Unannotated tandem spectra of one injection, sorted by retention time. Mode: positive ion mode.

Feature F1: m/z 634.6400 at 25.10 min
264.2668 | 41
265.2703 | 52
266.2549 | 26
282.2625 | 4
283.2638 | 5
369.3642 | 4
604.5873 | 14
615.6944 | 19
616.6106 | 100

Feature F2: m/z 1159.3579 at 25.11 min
237.1344 | 100
238.0803 | 60
248.9396 | 15
266.9566 | 17
280.9220 | 26
296.1710 | 12
311.1367 | 47
312.1724 | 31
341.0654 | 11
355.0734 | 36
369.0996 | 11
371.2262 | 32
372.0068 | 12
385.2667 | 30
386.1378 | 19
429.0845 | 47
430.0223 | 12
445.1925 | 19
446.0897 | 17
460.1828 | 9
502.9492 | 13
533.2004 | 18
534.1335 | 18
607.1328 | 22
608.0860 | 23
681.0397 | 27
682.2437 | 29
830.0798 | 28
900.2608 | 11
978.3301 | 18
1052.2222 | 20
1071.1115 | 12
1102.5476 | 26
1107.5673 | 16
1127.4155 | 17
1142.1074 | 9

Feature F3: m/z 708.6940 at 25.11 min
341.1082 | 6
427.2903 | 6
632.5280 | 82
650.4830 | 100
655.4598 | 5
662.4698 | 6
690.5779 | 13
691.6154 | 9
699.1117 | 5

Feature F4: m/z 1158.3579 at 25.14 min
237.1012 | 100
265.2030 | 8
267.0714 | 11
281.1195 | 13
311.2289 | 38
341.1578 | 18
355.0687 | 19
359.0602 | 5
371.1034 | 25
385.1488 | 18
429.1720 | 9
445.0129 | 10
459.1418 | 11
503.2396 | 10
533.1784 | 13
607.0570 | 17
681.2352 | 8
727.4036 | 6
754.0914 | 5
829.3094 | 17
903.2418 | 9
977.1840 | 10
1026.8562 | 5
1051.4583 | 5
1125.5562 | 11
1128.7012 | 7

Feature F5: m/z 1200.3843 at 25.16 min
576.5768 | 22
592.3516 | 6
738.2036 | 6
868.8996 | 38
1111.8400 | 15
1116.8149 | 11
1118.8856 | 25
1138.9856 | 11
1141.7172 | 11
1142.8702 | 17
1144.7202 | 20
1147.8904 | 35
1149.8922 | 15
1158.3954 | 12
1164.8009 | 13
1166.3882 | 20
1170.5159 | 9
1171.3953 | 5
1182.8585 | 40
1183.8555 | 100

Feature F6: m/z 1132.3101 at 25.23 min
147.0651 | 37
149.0444 | 65
207.0317 | 28
221.0840 | 100
222.0847 | 29
223.0802 | 32
225.0423 | 49
226.0438 | 14
227.0392 | 13
239.0944 | 19
266.9988 | 21
267.9991 | 11
268.9947 | 12
281.0504 | 66
282.0514 | 42
283.0481 | 32
285.0088 | 23
287.0069 | 14
299.0610 | 31
300.0610 | 18
301.0595 | 12
341.0170 | 51
342.0173 | 37
343.0148 | 52
344.0142 | 16
355.0689 | 54
356.0697 | 39
357.0677 | 41
358.0670 | 15
359.0286 | 20
360.0293 | 15
361.0273 | 15
402.9809 | 16
415.0358 | 14
416.0378 | 11
417.0334 | 12

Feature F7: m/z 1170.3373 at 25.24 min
1110.3972 | 21
1112.4996 | 34
1148.9261 | 25
1152.8018 | 100

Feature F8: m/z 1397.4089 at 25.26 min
163.0598 | 4
207.0685 | 8
223.0630 | 11
237.0789 | 100
238.0791 | 19
311.0963 | 5

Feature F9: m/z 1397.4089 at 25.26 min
1125.2485 | 5
1126.2855 | 11
1347.3782 | 22
1348.2766 | 100

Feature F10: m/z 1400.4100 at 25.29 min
163.0593 | 5
207.0686 | 10
223.0640 | 8
237.0787 | 100
238.0796 | 29
239.0752 | 22
302.0527 | 4
311.0981 | 7
312.0971 | 7
342.0127 | 5
344.2360 | 4
383.4594 | 4
384.7869 | 5
774.8035 | 5
935.4213 | 5
989.2748 | 4
1261.6439 | 4
1378.0985 | 4

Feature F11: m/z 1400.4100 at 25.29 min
1128.1874 | 4
1129.1451 | 7
1350.4075 | 26
1351.2500 | 100

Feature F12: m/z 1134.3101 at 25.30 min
266.9432 | 16
268.9426 | 15
269.9884 | 8
280.9572 | 24
282.0419 | 18
282.9674 | 30
284.0038 | 17
285.0333 | 12
325.9776 | 8
326.8842 | 16
327.8843 | 7
341.0514 | 24
341.9523 | 19
342.9510 | 44
343.9380 | 27
345.0485 | 14
354.9908 | 54
356.0024 | 52
356.9858 | 92
358.0035 | 48
358.9596 | 34
360.0705 | 10
417.0760 | 8
428.9911 | 37
430.0293 | 59
431.0112 | 100
432.0176 | 73
432.9988 | 55
434.1031 | 12
435.0499 | 9
504.0678 | 10
505.0860 | 23
506.0197 | 22
507.0223 | 16
508.0133 | 9
1117.0240 | 16

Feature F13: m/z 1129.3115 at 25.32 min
147.0653 | 33
149.0445 | 61
167.0560 | 7
207.0320 | 33
221.0840 | 100
222.0834 | 20
223.0807 | 9
225.0424 | 44
226.0416 | 8
239.0944 | 18
266.9989 | 27
267.9987 | 9
268.9959 | 8
281.0506 | 83
282.0508 | 22
283.0472 | 15
285.0083 | 24
299.0607 | 37
300.0614 | 10
301.0591 | 7
326.9648 | 13
341.0171 | 78
342.0171 | 30
343.0152 | 19
344.9759 | 9
355.0688 | 67
356.0699 | 35
357.0674 | 24
359.0278 | 34
360.0281 | 10
361.0275 | 12
400.9797 | 11
401.9839 | 11
402.9797 | 8
415.0349 | 26
417.0329 | 8

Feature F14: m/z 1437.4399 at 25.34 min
594.9572 | 34
627.2020 | 40
683.3825 | 23
727.9028 | 41
780.7065 | 21
786.5747 | 43
798.5862 | 15
822.2998 | 21
845.4692 | 26
881.7915 | 52
1075.8848 | 35
1107.6523 | 42
1125.8798 | 88
1133.5703 | 63
1136.9075 | 36
1182.1212 | 13
1186.7614 | 64
1253.8264 | 22
1274.8584 | 15
1290.7911 | 83
1319.4755 | 28
1321.3036 | 49
1348.9846 | 79
1352.2917 | 38
1366.9596 | 15
1371.6005 | 13
1377.0750 | 64
1390.6394 | 23
1393.8612 | 18
1399.7444 | 13
1418.8534 | 99
1419.7617 | 100
1428.3999 | 55

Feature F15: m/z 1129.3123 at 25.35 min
147.0652 | 35
149.0445 | 58
150.0438 | 5
207.0316 | 33
208.0315 | 7
221.0840 | 100
222.0843 | 23
225.0426 | 42
226.0427 | 6
239.0946 | 21
240.0961 | 5
266.9978 | 29
267.9999 | 8
281.0506 | 97
282.0504 | 27
285.0090 | 30
286.0051 | 7
295.1006 | 4
299.0609 | 36
300.0615 | 12
326.9658 | 10
341.0169 | 83
342.0174 | 26
344.9750 | 10
355.0691 | 85
356.0703 | 34
359.0279 | 33
360.0286 | 20
400.9836 | 19
401.9838 | 9
415.0367 | 21
416.0356 | 11
418.9909 | 6
429.0869 | 16
430.0859 | 9
475.0014 | 5

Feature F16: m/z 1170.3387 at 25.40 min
444.4211 | 13
942.2530 | 54
1085.6562 | 100
1112.5234 | 46
1115.4196 | 20
1119.5988 | 43
1121.9775 | 24
1132.7592 | 15
1134.8141 | 19
1141.6552 | 13
1146.5085 | 19
1151.9535 | 51
1152.9451 | 22

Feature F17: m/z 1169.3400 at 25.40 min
291.2627 | 26
885.6429 | 29
1084.9716 | 28
1092.6632 | 21
1108.7152 | 42
1109.7144 | 28
1115.3727 | 37
1119.8367 | 18
1120.7114 | 19
1130.5256 | 26
1135.7952 | 32
1136.7733 | 57
1144.6392 | 24
1150.7692 | 96
1151.6484 | 89
1153.2222 | 100
1155.4648 | 28

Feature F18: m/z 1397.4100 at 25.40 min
163.0589 | 5
173.9588 | 4
207.0691 | 9
223.0636 | 15
237.0789 | 100
238.0802 | 17
311.0953 | 5
892.1000 | 4

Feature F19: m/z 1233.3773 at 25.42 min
207.0682 | 6
223.0623 | 9
237.0790 | 100
238.0791 | 20
239.0758 | 10
311.1003 | 4

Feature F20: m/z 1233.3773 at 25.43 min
266.3083 | 15
281.0505 | 39
283.0165 | 18
311.1083 | 100
312.1536 | 50
324.9904 | 14
340.9574 | 28
343.0362 | 33
354.9334 | 51
356.0904 | 29
369.1453 | 26
371.1100 | 38
373.1335 | 31
385.0671 | 28
386.1267 | 24
387.1522 | 19
429.0359 | 52
430.0905 | 38
431.1312 | 19
459.0790 | 21
534.1569 | 26
535.1393 | 15
607.0726 | 38
683.1490 | 27
756.1698 | 23
757.2677 | 22
828.9029 | 21
902.9567 | 20
904.2319 | 30
905.2131 | 25
979.0944 | 82
1052.9940 | 31
1127.2275 | 43
1177.8895 | 18
1202.3412 | 31
1216.5948 | 16

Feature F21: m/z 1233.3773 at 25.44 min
281.0499 | 39
282.0966 | 21
295.2900 | 15
311.1077 | 100
312.1294 | 58
341.0482 | 22
342.0150 | 20
355.0477 | 60
356.0626 | 27
370.9892 | 38
372.2970 | 30
385.0858 | 32
429.0822 | 40
430.0740 | 38
445.0572 | 29
459.1041 | 44
460.1868 | 13
502.9377 | 15
504.1154 | 13
519.1926 | 14
533.2292 | 20
534.1231 | 26
608.1089 | 30
681.4002 | 30
682.2673 | 34
756.1428 | 20
839.6911 | 13
903.4161 | 13
904.2611 | 27
978.1407 | 41
1052.1906 | 20
1125.4720 | 26
1126.2262 | 17
1144.7822 | 12
1200.0630 | 18
1201.2407 | 14

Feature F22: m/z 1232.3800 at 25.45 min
264.9438 | 8
267.0936 | 11
268.8511 | 10
281.1349 | 35
297.0561 | 6
299.1675 | 7
311.1180 | 100
325.0705 | 29
341.0660 | 41
344.9376 | 7
355.1190 | 64
369.1380 | 13
371.0754 | 53
385.1052 | 40
415.0756 | 6
429.1783 | 58
445.1638 | 34
459.1852 | 25
503.1533 | 29
519.2006 | 24
533.1656 | 28
534.2594 | 6
607.1393 | 51
681.1754 | 45
755.1253 | 27
829.2480 | 41
903.1314 | 22
977.3069 | 46
1051.3065 | 40
1125.0940 | 27
1171.8733 | 8
1173.0767 | 6
1177.0250 | 7
1200.3997 | 14
1213.9517 | 8
1214.8977 | 7

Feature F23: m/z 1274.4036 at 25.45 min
480.5240 | 27
842.2690 | 5
862.3613 | 6
998.7991 | 12
1074.7521 | 23
1099.0264 | 19
1128.8855 | 6
1134.8854 | 7
1157.9399 | 22
1184.6113 | 15
1186.4841 | 50
1197.6061 | 32
1214.9471 | 21
1219.3022 | 9
1220.5713 | 27
1222.1183 | 42
1226.7076 | 21
1228.6823 | 12
1236.9170 | 19
1238.9720 | 41
1240.0399 | 20
1246.0084 | 8
1256.6908 | 16
1257.8035 | 100

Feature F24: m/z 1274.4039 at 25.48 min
433.2194 | 5
693.6023 | 18
904.6404 | 9
922.5898 | 16
1040.7095 | 7
1089.7993 | 19
1112.4655 | 13
1131.5685 | 9
1138.2223 | 5
1156.3539 | 32
1158.5963 | 8
1175.0675 | 9
1184.9419 | 12
1213.7623 | 19
1216.7418 | 18
1223.0934 | 14
1226.0131 | 20
1226.7646 | 12
1236.4025 | 22
1238.7897 | 47
1255.9226 | 100
1256.9281 | 82

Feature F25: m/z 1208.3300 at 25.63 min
267.0901 | 19
268.1479 | 15
269.0355 | 19
280.9965 | 50
282.0122 | 46
283.0478 | 72
284.0161 | 16
285.1302 | 18
324.9858 | 15
327.0973 | 20
340.9987 | 23
342.0472 | 39
343.0711 | 47
344.0082 | 16
345.1150 | 11
355.0657 | 70
356.1514 | 62
357.0565 | 100
358.0566 | 42
359.0512 | 31
415.0664 | 12
429.0096 | 47
430.0490 | 71
431.0559 | 94
432.0679 | 72
433.1052 | 62
434.0923 | 10
503.0371 | 13
504.0726 | 27
505.0628 | 60
506.0775 | 43
507.0911 | 34
508.0900 | 11
1191.2532 | 22

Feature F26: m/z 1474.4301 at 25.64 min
1202.7792 | 11
1277.1443 | 12
1417.8921 | 7
1420.8365 | 13
1424.6219 | 27
1425.3562 | 100

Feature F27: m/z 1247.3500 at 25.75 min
916.5577 | 67
1017.9299 | 38
1126.7596 | 21
1127.3760 | 14
1188.4342 | 26
1198.4393 | 43
1209.5920 | 12
1216.4469 | 54
1218.9122 | 19
1230.0531 | 25
1232.6008 | 100
1235.5321 | 15
1245.7772 | 30

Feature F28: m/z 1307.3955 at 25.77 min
281.0118 | 25
282.1041 | 15
311.0930 | 100
313.0634 | 17
325.2382 | 19
341.0020 | 26
341.9772 | 23
355.0515 | 54
356.0729 | 28
357.0834 | 35
369.0728 | 15
371.1390 | 33
373.0873 | 20
385.1244 | 28
429.0641 | 65
431.1089 | 19
447.1208 | 22
458.9725 | 53
518.9567 | 28
533.0590 | 34
607.1098 | 28
608.2693 | 22
742.1050 | 22
903.2696 | 30
978.1627 | 50
979.1274 | 48
1053.0006 | 31
1127.2739 | 25
1199.6367 | 21
1200.9746 | 28
1247.3091 | 27
1250.8212 | 19
1252.2881 | 23
1276.3104 | 47
1289.9457 | 31
1290.9487 | 15

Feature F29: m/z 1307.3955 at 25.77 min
281.0004 | 62
298.7275 | 30
311.0652 | 65
312.1722 | 23
326.9969 | 21
340.9886 | 56
355.0313 | 80
356.2383 | 24
369.1115 | 34
370.9882 | 56
429.0328 | 80
430.0273 | 26
445.0462 | 29
459.2060 | 22
503.1014 | 31
503.7238 | 43
533.1388 | 32
534.0978 | 36
607.1299 | 68
680.8665 | 22
681.5358 | 22
682.2270 | 25
755.0595 | 29
904.2007 | 55
977.1007 | 38
978.2058 | 90
1051.2463 | 28
1052.2649 | 100
1126.2469 | 61
1200.0764 | 95
1218.7112 | 21
1268.6595 | 28
1274.2300 | 38
1275.2888 | 28
1288.6996 | 22
1289.5856 | 25

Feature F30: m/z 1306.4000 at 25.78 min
267.0479 | 12
280.9508 | 22
295.1194 | 8
310.9703 | 100
324.9333 | 15
326.9532 | 9
340.9365 | 55
355.0708 | 51
369.0378 | 16
371.0110 | 41
385.0293 | 31
414.9535 | 12
428.3792 | 11
429.0559 | 52
444.9527 | 21
459.0278 | 33
503.0508 | 39
518.9976 | 10
533.0925 | 20
607.1121 | 33
681.1260 | 24
755.1605 | 12
829.1065 | 59
903.0754 | 20
977.1476 | 28
1051.1243 | 26
1124.6365 | 10
1125.2617 | 18
1199.2275 | 29
1248.9835 | 15
1269.3323 | 9
1270.3689 | 14
1274.3911 | 9
1276.8107 | 9
1287.8130 | 34
1288.7913 | 15

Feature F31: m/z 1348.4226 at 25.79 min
497.5087 | 27
627.9395 | 10
743.1237 | 17
823.5604 | 13
919.6241 | 17
1036.0820 | 13
1065.6453 | 13
1264.3716 | 57
1289.8088 | 23
1290.8582 | 36
1303.0061 | 100
1304.0164 | 10
1305.4623 | 33
1320.3887 | 17
1330.9043 | 25
1331.9961 | 98

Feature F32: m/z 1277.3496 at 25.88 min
147.0650 | 31
149.0447 | 50
207.0322 | 28
209.0111 | 6
221.0839 | 100
222.0847 | 17
222.7476 | 5
225.0423 | 51
226.0403 | 10
239.0938 | 19
266.9987 | 31
281.0508 | 94
282.0499 | 19
285.0090 | 30
299.0611 | 35
300.0602 | 11
326.9612 | 10
327.9669 | 7
341.0169 | 71
342.0177 | 25
344.9766 | 11
355.0688 | 51
356.0690 | 14
359.0281 | 31
360.0284 | 11
400.9816 | 15
401.9860 | 9
415.0359 | 22
416.0407 | 6
429.0829 | 9
622.4866 | 5
810.3719 | 6
818.7439 | 5
878.4625 | 6
899.7209 | 5
927.4188 | 5

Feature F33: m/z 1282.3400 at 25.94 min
95.1083 | 39
95.9383 | 41
115.0750 | 37
149.0452 | 100
197.2302 | 51
221.0829 | 94
223.0804 | 57
225.0414 | 49
259.2400 | 42
281.0553 | 74
282.0522 | 83
283.0467 | 62
357.0660 | 65
540.2222 | 44
604.0146 | 51
763.5631 | 44
766.0825 | 37
869.7862 | 58
1009.2202 | 45
1201.2544 | 53
1221.5236 | 50

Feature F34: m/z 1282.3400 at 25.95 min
269.1111 | 16
281.0536 | 48
282.1619 | 33
283.1703 | 29
284.1718 | 19
284.9890 | 19
299.1549 | 13
325.0320 | 15
327.0521 | 24
328.0284 | 14
329.0517 | 11
341.1149 | 42
342.0539 | 42
343.0119 | 49
344.0974 | 28
345.0535 | 15
355.1593 | 100
356.0461 | 66
357.0634 | 100
358.0344 | 63
359.0419 | 33
417.0938 | 15
429.1643 | 59
430.1790 | 56
431.1052 | 84
432.1166 | 49
433.1179 | 24
503.0368 | 14
504.1975 | 29
505.0975 | 49
506.2242 | 40
507.0640 | 40
508.1764 | 15
1263.9355 | 9
1264.7385 | 9
1265.4043 | 21

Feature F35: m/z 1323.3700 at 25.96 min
281.0601 | 31
355.1824 | 38
756.1296 | 16
904.3132 | 11
924.6992 | 39
1052.1542 | 18
1069.6311 | 10
1167.2865 | 19
1238.5854 | 17
1261.3167 | 8
1262.7441 | 23
1268.7596 | 33
1273.5309 | 12
1274.4631 | 100
1281.9879 | 26
1304.8257 | 11

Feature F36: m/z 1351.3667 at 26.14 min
147.0653 | 41
149.0445 | 60
207.0318 | 38
209.0126 | 6
221.0840 | 100
222.0845 | 18
223.0792 | 6
225.0424 | 59
226.0431 | 11
239.0945 | 20
266.9983 | 30
267.9984 | 8
281.0506 | 91
282.0511 | 22
283.0480 | 11
285.0092 | 30
286.0076 | 6
299.0609 | 40
300.0609 | 12
326.9643 | 12
327.9647 | 6
341.0169 | 65
342.0180 | 25
343.0168 | 13
344.9748 | 9
355.0691 | 55
356.0701 | 22
357.0675 | 8
359.0273 | 32
360.0301 | 12
361.0263 | 8
400.9841 | 19
401.9855 | 10
415.0360 | 18
416.0363 | 8
429.0896 | 8

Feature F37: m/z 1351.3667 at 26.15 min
147.0653 | 37
149.0445 | 60
150.0431 | 5
207.0315 | 39
208.0303 | 4
209.0125 | 8
221.0838 | 100
222.0844 | 15
225.0424 | 60
226.0432 | 9
239.0943 | 21
265.0200 | 7
266.9985 | 31
267.9979 | 7
281.0505 | 96
282.0505 | 25
285.0091 | 26
286.0089 | 7
299.0608 | 41
300.0605 | 9
324.9832 | 7
326.9645 | 14
341.0170 | 81
342.0169 | 25
344.9765 | 13
355.0690 | 63
356.0694 | 24
359.0281 | 32
360.0285 | 8
400.9837 | 18
401.9841 | 9
415.0355 | 18
416.0353 | 12
418.9896 | 5
429.0864 | 10

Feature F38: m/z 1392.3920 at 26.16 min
439.2749 | 26
1277.1483 | 57
1297.1407 | 100
1327.4672 | 87
1331.9642 | 23
1333.0153 | 30
1334.8895 | 26
1335.9615 | 65
1341.2291 | 88
1355.7999 | 40
1374.7589 | 64
1375.5188 | 97

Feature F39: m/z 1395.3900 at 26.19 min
534.8905 | 19
1233.0289 | 100
1321.0549 | 84
1337.3799 | 74
1342.9708 | 62
1352.4871 | 33

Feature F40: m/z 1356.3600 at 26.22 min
98.9527 | 31
113.0137 | 27
145.9946 | 38
149.0441 | 76
191.8425 | 34
221.0845 | 100
222.0844 | 52
225.0422 | 68
258.0749 | 32
259.8155 | 33
281.0502 | 83
282.0540 | 55
283.0448 | 46
299.0603 | 47
300.0613 | 37
338.3660 | 33
343.0124 | 45
456.8659 | 41
654.6193 | 41
682.9143 | 35
691.3964 | 40
774.3995 | 32
821.5163 | 46
1158.1151 | 42

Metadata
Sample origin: Homo sapiens
Mass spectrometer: LTQ Velos ETD
This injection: material: blood plasma; method: LC-MS/MS lipidomics positive mode; clinical group: undiagnosed disease network participant (proband or relative)
Project: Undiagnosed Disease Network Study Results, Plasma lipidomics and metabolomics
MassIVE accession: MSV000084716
